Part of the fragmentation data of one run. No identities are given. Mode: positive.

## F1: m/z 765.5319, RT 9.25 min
strong (>30%): 765.5315
weak (<5%): 471.2374

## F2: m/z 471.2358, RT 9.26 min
strong (>30%): 471.2364
medium (5-30%): 142.9385
weak (<5%): 392.2816

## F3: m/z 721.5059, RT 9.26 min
strong (>30%): 721.5064

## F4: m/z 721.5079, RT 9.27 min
strong (>30%): 721.5064
weak (<5%): 721.8039

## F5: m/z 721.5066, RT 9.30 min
strong (>30%): 721.5068

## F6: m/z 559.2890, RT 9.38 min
strong (>30%): 559.2883
medium (5-30%): 439.3394
weak (<5%): 142.9403 440.3422 479.3292

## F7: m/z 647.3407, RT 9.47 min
strong (>30%): 647.3413
medium (5-30%): 527.3889
weak (<5%): 528.3962

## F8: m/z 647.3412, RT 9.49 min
strong (>30%): 647.3404
medium (5-30%): 527.3907
weak (<5%): 239.0850 528.3980 568.3941

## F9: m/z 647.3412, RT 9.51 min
strong (>30%): 647.3406
weak (<5%): 367.1867 527.3891 528.3909 567.3818

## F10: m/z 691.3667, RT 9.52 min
strong (>30%): 691.3665
weak (<5%): 337.1719 571.4205 591.4321

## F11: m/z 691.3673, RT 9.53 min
strong (>30%): 691.3667
weak (<5%): 571.4173

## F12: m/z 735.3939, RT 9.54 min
strong (>30%): 735.3910
weak (<5%): 184.0729 379.2807 615.4430 616.4385

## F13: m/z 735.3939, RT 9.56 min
strong (>30%): 735.3932
medium (5-30%): 325.2700 436.3406
weak (<5%): 615.4512

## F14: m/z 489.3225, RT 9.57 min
strong (>30%): 489.3222
medium (5-30%): 144.0789 177.1109 377.2149 481.2642

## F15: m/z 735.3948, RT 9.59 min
strong (>30%): 436.3381 735.3924
medium (5-30%): 325.2687 437.3434
weak (<5%): 616.4449

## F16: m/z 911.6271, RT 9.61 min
strong (>30%): 911.6255
medium (5-30%): 911.5037

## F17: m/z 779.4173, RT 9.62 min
strong (>30%): 779.4186
medium (5-30%): 184.0720
weak (<5%): 133.0863

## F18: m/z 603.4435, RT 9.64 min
strong (>30%): 603.4438

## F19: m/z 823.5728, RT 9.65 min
strong (>30%): 823.5734
weak (<5%): 823.4479

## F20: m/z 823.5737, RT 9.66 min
strong (>30%): 823.5753
weak (<5%): 823.4476

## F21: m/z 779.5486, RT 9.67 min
strong (>30%): 779.5460
medium (5-30%): 184.0734
weak (<5%): 177.1140

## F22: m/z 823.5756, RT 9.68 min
strong (>30%): 823.5745
weak (<5%): 133.0869 177.1153 184.0748

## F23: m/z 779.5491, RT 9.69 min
strong (>30%): 779.5488
weak (<5%): 133.0856 184.0733

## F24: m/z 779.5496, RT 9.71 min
strong (>30%): 779.5489
weak (<5%): 133.0864 184.0733 777.5804

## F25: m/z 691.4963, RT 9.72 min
strong (>30%): 691.4964
weak (<5%): 133.0871

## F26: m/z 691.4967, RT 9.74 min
strong (>30%): 691.4955
weak (<5%): 133.0848

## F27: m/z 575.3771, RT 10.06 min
strong (>30%): 575.3771
medium (5-30%): 133.0871 144.0772 305.1592 393.2055 573.4291

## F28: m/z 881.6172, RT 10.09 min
strong (>30%): 881.6177
weak (<5%): 878.6693

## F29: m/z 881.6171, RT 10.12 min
strong (>30%): 881.6187

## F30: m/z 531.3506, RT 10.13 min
strong (>30%): 531.3487
medium (5-30%): 144.0790 177.1143 481.2609 525.2927 529.4089
weak (<5%): 221.1381

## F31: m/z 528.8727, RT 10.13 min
strong (>30%): 133.0862 144.0765 177.1106 188.1064 393.2089 437.2353 525.2818 526.3775

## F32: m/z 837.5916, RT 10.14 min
strong (>30%): 837.5912
weak (<5%): 133.0863

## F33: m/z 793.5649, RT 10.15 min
strong (>30%): 793.5635
weak (<5%): 789.6087

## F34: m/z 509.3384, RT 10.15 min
strong (>30%): 509.3382
medium (5-30%): 133.0874 144.0749 177.1128
weak (<5%): 481.2630

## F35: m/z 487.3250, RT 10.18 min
strong (>30%): 487.3246
medium (5-30%): 166.0910 177.1127 437.2349 481.2567 485.3837

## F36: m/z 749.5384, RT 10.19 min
strong (>30%): 749.5374
weak (<5%): 133.0870

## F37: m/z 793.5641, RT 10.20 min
strong (>30%): 793.5633

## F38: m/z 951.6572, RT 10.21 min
strong (>30%): 951.6563
weak (<5%): 133.0887 947.7049

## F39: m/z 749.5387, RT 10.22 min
strong (>30%): 749.5382
weak (<5%): 184.0785

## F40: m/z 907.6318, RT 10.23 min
strong (>30%): 907.6310
weak (<5%): 133.0891 411.2141 904.6747

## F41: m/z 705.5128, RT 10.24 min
strong (>30%): 705.5115
weak (<5%): 184.0747

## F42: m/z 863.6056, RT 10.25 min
strong (>30%): 863.6046
weak (<5%): 133.0878 177.1140 859.6555

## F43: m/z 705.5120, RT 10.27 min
strong (>30%): 705.5112
weak (<5%): 177.1076 184.0726

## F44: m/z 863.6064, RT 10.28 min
strong (>30%): 863.6063
weak (<5%): 133.0871 860.6619

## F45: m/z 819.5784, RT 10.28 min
strong (>30%): 819.5796

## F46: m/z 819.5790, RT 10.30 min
strong (>30%): 819.5773
weak (<5%): 133.0855 339.3264

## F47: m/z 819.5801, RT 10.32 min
strong (>30%): 819.5793
weak (<5%): 184.0706

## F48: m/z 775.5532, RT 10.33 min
strong (>30%): 775.5530
weak (<5%): 133.0841 184.0762

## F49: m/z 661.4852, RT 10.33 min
strong (>30%): 661.4856
medium (5-30%): 659.4478

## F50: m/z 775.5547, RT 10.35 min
strong (>30%): 775.5541
weak (<5%): 133.0849 184.0743 774.0122

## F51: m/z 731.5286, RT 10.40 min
strong (>30%): 731.5276

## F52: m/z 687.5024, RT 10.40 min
strong (>30%): 687.5023
weak (<5%): 687.4018

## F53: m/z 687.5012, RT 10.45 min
strong (>30%): 687.5001

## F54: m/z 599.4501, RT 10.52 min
strong (>30%): 599.4500
weak (<5%): 597.4261

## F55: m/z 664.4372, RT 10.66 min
strong (>30%): 664.4368
medium (5-30%): 166.0908 177.1151 188.1046 221.1340 661.4691 662.4802

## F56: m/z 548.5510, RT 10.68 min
strong (>30%): 548.5511
medium (5-30%): 254.2513 267.2794 268.2845 282.2817 295.3118 296.3148 546.3754

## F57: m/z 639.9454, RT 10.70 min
strong (>30%): 133.0858 144.0778 166.0912 177.1147 377.2138 613.3342

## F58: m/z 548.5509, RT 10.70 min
strong (>30%): 548.5499
medium (5-30%): 254.2499 267.2795 268.2845 282.2789 295.3115 296.3130
weak (<5%): 281.2940

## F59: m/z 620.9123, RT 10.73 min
strong (>30%): 620.9119
medium (5-30%): 188.1022 540.0068 617.4462 618.6069

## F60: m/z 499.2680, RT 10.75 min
strong (>30%): 499.2679
medium (5-30%): 142.9392
weak (<5%): 311.2963

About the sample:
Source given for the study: Homo sapiens
MS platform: maXis
Sample: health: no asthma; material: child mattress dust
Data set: Mattress Dust
MassIVE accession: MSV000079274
